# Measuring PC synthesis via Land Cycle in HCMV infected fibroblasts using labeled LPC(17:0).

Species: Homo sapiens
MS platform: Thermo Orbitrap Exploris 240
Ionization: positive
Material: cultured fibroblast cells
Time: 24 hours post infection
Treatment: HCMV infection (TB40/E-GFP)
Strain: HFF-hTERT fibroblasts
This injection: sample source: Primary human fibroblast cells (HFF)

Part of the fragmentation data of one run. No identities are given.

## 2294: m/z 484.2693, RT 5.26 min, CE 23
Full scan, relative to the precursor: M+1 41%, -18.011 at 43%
484.275 | 100
236.731 | 10
202.090 | 17
89.060 | 13
52.002 | 10

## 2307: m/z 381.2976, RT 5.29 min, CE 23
381.298 | 100
211.819 | 2
88.978 | 2

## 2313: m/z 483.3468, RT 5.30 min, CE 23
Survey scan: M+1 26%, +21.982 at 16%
483.345 | 100
427.284 | 54
371.222 | 17
284.293 | 13
228.970 | 20
202.089 | 19
157.850 | 13
81.870 | 10

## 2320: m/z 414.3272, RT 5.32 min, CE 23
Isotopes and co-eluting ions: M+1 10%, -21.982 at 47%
414.327 | 100
302.144 | 4
246.028 | 2
228.964 | 2
182.007 | 2
157.149 | 2
153.183 | 2
87.915 | 3
75.952 | 2

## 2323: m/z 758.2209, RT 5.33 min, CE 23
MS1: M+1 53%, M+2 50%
503.107 | 69
429.089 | 62
415.037 | 56
359.029 | 47
355.070 | 61
341.019 | 15
299.062 | 100
281.051 | 54
239.095 | 23
221.085 | 21

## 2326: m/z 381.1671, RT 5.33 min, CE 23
381.167 | 100
116.107 | 2
57.917 | 2
50.074 | 2

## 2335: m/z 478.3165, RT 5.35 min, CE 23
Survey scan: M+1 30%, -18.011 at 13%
228.969 | 70
202.090 | 100
72.085 | 46

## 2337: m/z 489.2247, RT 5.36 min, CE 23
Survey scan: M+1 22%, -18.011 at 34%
489.225 | 100
471.404 | 2
446.273 | 3
433.247 | 3
418.998 | 3
400.985 | 3
233.942 | 2
228.965 | 3
159.956 | 2
88.978 | 2

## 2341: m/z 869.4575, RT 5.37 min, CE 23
780.410 | 16
695.367 | 17
655.340 | 10
637.318 | 12
610.316 | 12
489.258 | 20
413.221 | 11
395.206 | 69
226.116 | 9
225.112 | 100

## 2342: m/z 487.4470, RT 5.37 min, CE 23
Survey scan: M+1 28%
306.776 | 82
304.052 | 77
303.189 | 79
228.965 | 100
167.813 | 77
88.926 | 88

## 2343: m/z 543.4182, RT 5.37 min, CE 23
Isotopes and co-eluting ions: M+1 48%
543.418 | 100
525.406 | 16
387.469 | 2
359.058 | 2
281.983 | 3
184.073 | 38
104.107 | 34
100.919 | 2
88.978 | 2
58.898 | 3

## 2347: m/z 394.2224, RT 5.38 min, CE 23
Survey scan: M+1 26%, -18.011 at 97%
338.194 | 100
284.769 | 97
228.973 | 98
93.859 | 95

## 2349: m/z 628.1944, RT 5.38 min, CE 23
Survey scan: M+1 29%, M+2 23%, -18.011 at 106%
474.950 | 43
265.222 | 43
234.764 | 46
221.958 | 48
184.073 | 100
133.086 | 48
106.971 | 44
104.107 | 50
89.060 | 53

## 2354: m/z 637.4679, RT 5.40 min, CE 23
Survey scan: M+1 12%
528.114 | 45
461.368 | 45
360.121 | 52
308.100 | 51
228.963 | 64
202.089 | 70
196.973 | 45
184.074 | 99
177.112 | 95
133.086 | 100

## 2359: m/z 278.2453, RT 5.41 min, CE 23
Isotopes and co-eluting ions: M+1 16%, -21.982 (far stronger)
278.245 | 100
228.969 | 13
202.078 | 64
201.895 | 8
190.913 | 9
177.210 | 11
67.051 | 10

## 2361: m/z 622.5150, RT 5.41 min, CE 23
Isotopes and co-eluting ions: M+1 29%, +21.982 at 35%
622.515 | 100
604.507 | 7
578.006 | 5
443.490 | 4
324.073 | 4
309.283 | 5
224.990 | 5
210.263 | 4
202.078 | 19
184.074 | 16

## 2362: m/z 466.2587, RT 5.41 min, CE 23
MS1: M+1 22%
448.318 | 100
425.693 | 49
195.820 | 47
179.194 | 44
168.018 | 49
166.131 | 41
50.036 | 46

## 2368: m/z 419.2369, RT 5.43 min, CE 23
416.868 | 13
363.172 | 39
345.674 | 15
307.177 | 12
202.078 | 100
66.888 | 16
55.965 | 13
50.040 | 12

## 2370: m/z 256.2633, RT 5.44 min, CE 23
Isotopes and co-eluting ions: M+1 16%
256.263 | 100

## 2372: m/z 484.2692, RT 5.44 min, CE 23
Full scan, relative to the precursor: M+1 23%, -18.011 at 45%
484.275 | 100
202.078 | 52
181.167 | 9
135.028 | 9
123.054 | 8
120.142 | 9
94.936 | 10
89.060 | 9
76.962 | 9
75.921 | 9

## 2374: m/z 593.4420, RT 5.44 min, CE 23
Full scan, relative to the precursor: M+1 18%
533.762 | 17
321.727 | 20
202.078 | 100
133.086 | 38

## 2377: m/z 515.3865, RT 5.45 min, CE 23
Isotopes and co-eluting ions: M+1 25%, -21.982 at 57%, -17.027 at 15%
515.386 | 100
497.374 | 15
446.766 | 2
434.881 | 2
228.974 | 3
228.961 | 5
201.070 | 3
184.073 | 46
147.050 | 3
104.107 | 36

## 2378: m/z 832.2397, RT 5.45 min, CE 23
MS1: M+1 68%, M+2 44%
774.364 | 11
429.088 | 18
415.035 | 18
355.070 | 100
299.062 | 34
281.051 | 18
239.095 | 18
221.085 | 16
184.074 | 12
149.045 | 10

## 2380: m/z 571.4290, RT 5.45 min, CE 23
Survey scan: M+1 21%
460.803 | 63
451.013 | 58
304.242 | 67
294.701 | 66
133.086 | 100

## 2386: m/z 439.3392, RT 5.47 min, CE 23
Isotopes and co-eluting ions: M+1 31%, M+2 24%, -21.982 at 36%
439.341 | 100
162.866 | 5
146.186 | 4
102.009 | 4
54.064 | 4

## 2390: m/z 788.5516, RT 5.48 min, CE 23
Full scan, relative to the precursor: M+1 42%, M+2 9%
610.192 | 4
603.539 | 5
452.728 | 5
450.135 | 5
343.213 | 7
297.242 | 7
229.143 | 24
184.073 | 11
183.175 | 27
115.075 | 100

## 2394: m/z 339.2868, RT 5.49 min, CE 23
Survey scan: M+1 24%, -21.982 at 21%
339.287 | 100
322.319 | 1
202.090 | 1

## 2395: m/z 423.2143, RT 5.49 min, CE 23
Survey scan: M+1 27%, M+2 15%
423.213 | 100
254.176 | 2
228.970 | 3
202.066 | 3

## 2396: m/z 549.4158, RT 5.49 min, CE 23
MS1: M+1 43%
526.484 | 80
242.190 | 63
228.965 | 75
202.089 | 100
199.833 | 80
193.990 | 78

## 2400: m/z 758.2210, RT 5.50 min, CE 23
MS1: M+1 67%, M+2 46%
503.107 | 68
429.088 | 62
415.037 | 49
359.028 | 40
355.070 | 43
341.018 | 19
299.061 | 100
281.050 | 42
239.095 | 16
184.074 | 19
